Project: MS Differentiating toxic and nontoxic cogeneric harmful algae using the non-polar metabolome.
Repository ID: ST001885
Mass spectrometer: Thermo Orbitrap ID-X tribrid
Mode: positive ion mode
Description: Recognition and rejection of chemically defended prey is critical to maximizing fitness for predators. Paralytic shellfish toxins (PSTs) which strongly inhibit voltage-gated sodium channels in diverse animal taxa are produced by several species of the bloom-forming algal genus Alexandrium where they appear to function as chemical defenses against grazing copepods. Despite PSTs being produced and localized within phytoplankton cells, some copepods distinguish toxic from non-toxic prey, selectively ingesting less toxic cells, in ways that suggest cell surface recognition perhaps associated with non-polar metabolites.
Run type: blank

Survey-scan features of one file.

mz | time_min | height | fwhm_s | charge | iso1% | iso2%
794.724 | 10.37 | 6.2e4 | 3 | - | - | -
441.441 | 10.38 | 6.6e4 | 29 | 1 | 38 | -
296.258 | 10.38 | 8.2e4 | 36 | - | - | -
282.279 | 10.38 | 5.1e4 | 15 | - | - | -
420.885 | 10.43 | 2.5e5 | 39 | - | - | -
393.291 | 10.43 | 1.7e5 | 3 | - | - | -
420.311 | 10.43 | 6.8e4 | 11 | - | - | -
296.258 | 10.45 | 7.1e4 | 4 | - | - | -
290.269 | 10.48 | 6.9e4 | 85 | - | - | -
415.273 | 10.49 | 1.1e5 | 12 | - | - | -
444.405 | 10.50 | 7.8e4 | 12 | - | - | -
209.201 | 10.50 | 5.2e4 | 12 | - | - | -
393.291 | 10.51 | 1.4e5 | 9 | 1 | 14 | -
1219.151 | 10.52 | 9.2e4 | 4 | 1 | 72 | 38
437.193 | 10.59 | 1.8e5 | 125 | - | - | -
465.377 | 10.59 | 1.4e5 | 48 | - | - | -
216.923 | 10.60 | 2.4e5 | 39 | - | - | -
383.331 | 10.60 | 1.1e5 | 49 | - | - | -
447.904 | 10.64 | 5.7e4 | 22 | - | - | -
393.291 | 10.67 | 1.2e5 | 2 | - | - | -
313.274 | 10.67 | 6.5e4 | 7 | - | - | -
445.400 | 10.67 | 5.6e4 | 16 | - | - | -
410.856 | 10.68 | 9.8e4 | 34 | - | - | -
173.449 | 10.69 | 7.9e4 | 14 | - | - | -
441.297 | 10.71 | 9.5e4 | 86 | 1 | 30 | -
875.872 | 10.72 | 8.0e4 | 2 | - | - | -
616.815 | 10.75 | 7.6e4 | 33 | - | - | -
393.291 | 10.76 | 1.5e5 | 9 | - | - | -
427.378 | 10.76 | 7.1e4 | 34 | - | - | -
393.291 | 10.86 | 1.3e5 | 6 | - | - | -
416.215 | 10.89 | 5.0e4 | 4 | - | - | -
450.358 | 10.89 | 1.3e5 | 149 | - | - | -
415.273 | 10.90 | 1.3e5 | 23 | - | - | -
296.258 | 10.90 | 6.5e4 | 7 | - | - | -
205.086 | 10.94 | 2.9e5 | 57 | - | - | -
521.439 | 10.94 | 5.7e4 | 4 | - | - | -
318.240 | 10.99 | 6.8e4 | 54 | - | - | -
393.291 | 11.00 | 1.2e5 | 3 | - | - | -
546.831 | 11.00 | 1.1e5 | 87 | - | - | -
320.256 | 11.01 | 6.7e4 | 6 | - | - | -
